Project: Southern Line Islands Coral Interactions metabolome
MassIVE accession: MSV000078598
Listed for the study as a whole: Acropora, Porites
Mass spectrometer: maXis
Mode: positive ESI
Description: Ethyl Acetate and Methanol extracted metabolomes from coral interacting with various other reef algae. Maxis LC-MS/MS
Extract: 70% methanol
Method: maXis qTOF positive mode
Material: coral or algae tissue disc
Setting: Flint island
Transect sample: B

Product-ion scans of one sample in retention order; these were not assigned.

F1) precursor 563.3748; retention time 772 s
(226.9502, 1.00);(563.3755, 0.77);(158.9636, 0.35);(561.3500, 0.19);(282.3153, 0.18);(510.5595, 0.12);(473.3788, 0.12);(561.4427, 0.12);(137.0669, 0.10);(275.1229, 0.10);(391.3310, 0.10);(151.1557, 0.10);(123.0416, 0.10);(314.1673, 0.10)

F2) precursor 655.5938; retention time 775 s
(655.5991, 1.00);(653.5848, 0.32);(226.9597, 0.24);(653.5398, 0.15);(263.1249, 0.12);(403.2026, 0.12);(418.0938, 0.12);(437.2540, 0.12);(245.1863, 0.11);(589.5112, 0.11);(211.0990, 0.11);(441.2923, 0.11);(300.9986, 0.11);(652.5706, 0.11)

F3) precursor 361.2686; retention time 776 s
(361.2735, 1.00);(158.9611, 0.80);(90.9760, 0.47);(359.1988, 0.47);(291.2317, 0.42);(319.1359, 0.41);(233.1102, 0.35);(175.1339, 0.34);(226.9518, 0.31);(185.1131, 0.31);(277.1399, 0.29);(293.1643, 0.29);(243.1784, 0.28);(254.8843, 0.28)

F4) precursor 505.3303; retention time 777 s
(505.3364, 1.00);(503.2804, 0.22);(323.1935, 0.15);(503.3281, 0.12);(503.3942, 0.11);(371.1605, 0.10);(125.0995, 0.09);(117.0926, 0.08);(207.1266, 0.08);(177.0948, 0.08);(235.0971, 0.08);(469.7812, 0.08);(289.7237, 0.08);(486.3928, 0.08)

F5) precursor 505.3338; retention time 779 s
(505.3365, 1.00);(371.1627, 0.45);(503.3224, 0.26);(503.2863, 0.23);(445.2563, 0.18);(457.2814, 0.16);(443.3599, 0.15);(503.3815, 0.15);(169.0822, 0.14);(458.2920, 0.14);(382.0096, 0.14);(420.2656, 0.14);(123.0449, 0.13);(251.1203, 0.13)

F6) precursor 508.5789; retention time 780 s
(508.5764, 1.00);(505.3332, 0.56);(506.3412, 0.37);(505.4410, 0.31);(466.4890, 0.21);(505.5255, 0.21);(506.3848, 0.20);(304.0955, 0.17);(181.0816, 0.17);(475.2136, 0.17);(242.2764, 0.17);(295.1516, 0.16);(389.3801, 0.16);(182.1868, 0.16)

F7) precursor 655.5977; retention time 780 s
(655.5946, 1.00);(362.9327, 0.29);(226.9507, 0.27);(434.8933, 0.16);(269.2545, 0.14);(176.9325, 0.14);(244.1637, 0.14);(137.1321, 0.13);(585.3254, 0.12);(478.8392, 0.12);(557.4368, 0.12);(653.4197, 0.12);(179.0676, 0.11);(158.9647, 0.11)

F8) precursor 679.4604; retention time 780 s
(226.9512, 1.00);(679.4638, 0.91);(158.9624, 0.64);(608.3961, 0.61);(135.0030, 0.57);(552.3283, 0.53);(311.0139, 0.47);(551.3147, 0.42);(245.0727, 0.40);(351.2430, 0.37);(336.0930, 0.36);(491.3154, 0.36);(375.2686, 0.35);(677.4990, 0.35)

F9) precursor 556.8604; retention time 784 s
(226.9510, 1.00);(554.3616, 0.41);(218.9224, 0.36);(352.8983, 0.31);(158.9655, 0.30);(216.9246, 0.29);(554.9015, 0.24);(197.1201, 0.24);(555.3298, 0.24);(513.3471, 0.23);(553.2757, 0.22);(217.1431, 0.20);(227.9576, 0.18);(485.3857, 0.18)

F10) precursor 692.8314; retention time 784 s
(226.9520, 1.00);(218.9186, 0.96);(690.7714, 0.77);(216.9210, 0.62);(420.8785, 0.51);(285.0019, 0.48);(493.3130, 0.43);(121.0667, 0.39);(158.9678, 0.39);(279.1950, 0.39);(295.0179, 0.39);(259.1476, 0.38);(405.1849, 0.38);(141.1656, 0.37)

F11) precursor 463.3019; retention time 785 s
(463.2974, 1.00);(461.2645, 0.41);(194.0858, 0.22);(180.0650, 0.20);(215.0898, 0.20);(123.0922, 0.18);(163.0919, 0.18);(321.2518, 0.18);(405.1849, 0.18);(312.3255, 0.17);(419.2764, 0.17);(392.8794, 0.17);(164.9221, 0.16);(349.1419, 0.16)

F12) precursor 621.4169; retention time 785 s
(621.4142, 1.00);(226.9496, 0.77);(216.9225, 0.41);(619.4473, 0.26);(158.9642, 0.24);(362.9201, 0.19);(419.2030, 0.19);(130.1589, 0.17);(271.0275, 0.17);(519.3082, 0.17);(618.4545, 0.17);(239.1571, 0.15);(485.1489, 0.15);(498.3061, 0.15)

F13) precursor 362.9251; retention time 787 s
(158.9620, 1.00);(361.2151, 0.62);(277.1759, 0.40);(226.9506, 0.38);(90.9767, 0.35);(227.0324, 0.26);(306.2120, 0.23);(231.0145, 0.22);(347.2246, 0.20);(281.1300, 0.20);(361.2746, 0.20);(345.2653, 0.19);(251.1227, 0.18);(361.3747, 0.17)

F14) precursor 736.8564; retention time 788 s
(226.9480, 1.00);(430.9127, 0.50);(634.8657, 0.18);(522.6012, 0.15);(523.5931, 0.15);(464.8897, 0.14);(294.9328, 0.13);(566.8967, 0.13);(242.9235, 0.12);(158.9629, 0.12);(362.9261, 0.11);(202.0801, 0.11);(332.9720, 0.11);(702.8595, 0.10)

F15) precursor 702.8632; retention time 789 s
(226.9492, 1.00);(362.9234, 0.42);(294.9368, 0.15);(430.9125, 0.13);(158.9634, 0.11);(227.9532, 0.06);(363.9308, 0.04);(364.9335, 0.03);(228.9540, 0.02);(297.1440, 0.02)

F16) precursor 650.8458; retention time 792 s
(226.9485, 1.00);(242.9290, 0.98);(310.2013, 0.53);(177.1095, 0.48);(631.4094, 0.47);(291.2332, 0.46);(395.3034, 0.44);(516.7510, 0.44);(584.7980, 0.43);(253.0966, 0.42);(266.1032, 0.42);(582.7061, 0.42);(590.7335, 0.42);(648.9398, 0.42)

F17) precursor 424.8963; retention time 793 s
(214.9170, 1.00);(232.9270, 0.75);(220.9337, 0.39);(221.9373, 0.28);(314.2333, 0.28);(384.0464, 0.27);(219.1057, 0.26);(220.9717, 0.26);(170.9363, 0.25);(331.8789, 0.25);(247.8954, 0.24);(250.9398, 0.24);(158.9268, 0.24);(344.8942, 0.23)

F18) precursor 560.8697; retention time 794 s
(516.7418, 1.00);(288.9193, 0.90);(221.1138, 0.84);(307.1552, 0.73);(439.2199, 0.50);(518.7165, 0.50);(213.1074, 0.49);(261.1457, 0.45);(425.8287, 0.44);(559.2605, 0.44);(492.8360, 0.43);(289.9099, 0.42);(424.8928, 0.42);(385.0730, 0.41)

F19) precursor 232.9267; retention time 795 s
(158.9266, 1.00);(140.9157, 0.35);(121.0867, 0.23);(122.0699, 0.23);(176.8798, 0.23);(112.9251, 0.23);(176.9398, 0.20);(96.9285, 0.20);(132.9321, 0.19);(135.1258, 0.19);(194.9535, 0.19);(160.9589, 0.19);(163.9118, 0.19);(220.8913, 0.19)

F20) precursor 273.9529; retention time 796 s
(158.9255, 1.00);(204.9316, 0.55);(186.9224, 0.47);(206.1387, 0.43);(185.1216, 0.41);(176.1154, 0.36);(140.9150, 0.36);(130.9315, 0.32);(122.0720, 0.30);(218.9047, 0.30);(97.8868, 0.30);(152.0453, 0.30);(227.0902, 0.30);(171.0490, 0.29)

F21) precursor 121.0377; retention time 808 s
(107.0702, 1.00);(109.0732, 0.41);(103.0533, 0.35);(106.0593, 0.28)

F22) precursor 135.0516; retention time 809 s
(120.0789, 1.00);(106.0656, 0.42);(121.0896, 0.36);(121.1084, 0.35);(119.0603, 0.34);(94.0377, 0.31);(122.0785, 0.28)

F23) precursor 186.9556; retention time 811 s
(100.9567, 1.00);(118.9647, 0.63);(142.9449, 0.56);(146.9492, 0.48);(184.9644, 0.47);(117.9379, 0.46);(126.9682, 0.44);(185.1025, 0.43);(113.9686, 0.41);(116.9564, 0.41);(115.9405, 0.40);(99.9592, 0.38);(148.0200, 0.38);(127.9625, 0.37)

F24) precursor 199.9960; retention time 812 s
(140.9599, 1.00);(122.9477, 0.65);(156.9604, 0.63);(157.9726, 0.56);(120.9584, 0.42);(174.9780, 0.38);(144.9628, 0.36);(109.0525, 0.34);(138.9536, 0.33);(94.9429, 0.31);(106.9921, 0.29);(124.9096, 0.26);(130.9472, 0.26);(135.9434, 0.25)

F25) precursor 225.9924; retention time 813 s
(156.9746, 1.00);(138.9629, 0.95);(116.9736, 0.87);(185.9308, 0.57);(104.9554, 0.55);(126.9705, 0.51);(184.9670, 0.51);(132.9501, 0.50);(174.9786, 0.47);(123.0524, 0.46);(101.9501, 0.43);(122.0169, 0.41);(97.9653, 0.40);(118.9455, 0.40)

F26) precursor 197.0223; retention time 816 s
(174.9712, 1.00);(106.9921, 0.97);(156.9622, 0.66);(138.9532, 0.44);(174.9259, 0.43);(128.9460, 0.40);(56.0540, 0.40);(177.0542, 0.39);(158.9704, 0.34);(141.9495, 0.33);(176.9755, 0.33);(120.9529, 0.31);(173.9401, 0.31);(87.9364, 0.31)

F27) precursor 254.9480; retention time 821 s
(234.9452, 1.00);(216.9363, 0.84);(183.9117, 0.82);(167.9111, 0.77);(172.0893, 0.55);(249.9326, 0.51);(122.9643, 0.50);(125.9643, 0.48);(149.9345, 0.47);(170.9657, 0.47);(192.9978, 0.47);(213.9123, 0.45);(193.9058, 0.44);(201.9365, 0.43)

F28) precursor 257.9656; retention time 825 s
(136.9178, 1.00);(200.9427, 0.33);(254.9635, 0.32);(156.9358, 0.30);(106.9425, 0.27);(236.9456, 0.27);(169.9103, 0.27);(186.9482, 0.26);(116.0603, 0.25);(179.0006, 0.25);(243.9237, 0.24);(148.9049, 0.23);(198.9208, 0.23);(242.1921, 0.23)

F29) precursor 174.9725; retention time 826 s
(156.9610, 1.00);(138.9506, 0.62);(120.9551, 0.43);(134.9474, 0.43);(142.0207, 0.43);(136.8198, 0.40);(139.9503, 0.38);(163.0055, 0.38);(129.0274, 0.37);(116.9731, 0.33);(148.9441, 0.32);(129.0659, 0.31);(140.9552, 0.30);(96.9906, 0.24)

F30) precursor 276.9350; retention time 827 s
(182.9330, 1.00);(198.9604, 0.79);(195.9083, 0.77);(200.9475, 0.66);(198.9268, 0.63);(238.9202, 0.61);(204.9029, 0.60);(191.9367, 0.57);(212.9206, 0.57);(180.9475, 0.52);(216.9358, 0.51);(243.0700, 0.49);(219.1107, 0.48);(183.9089, 0.47)
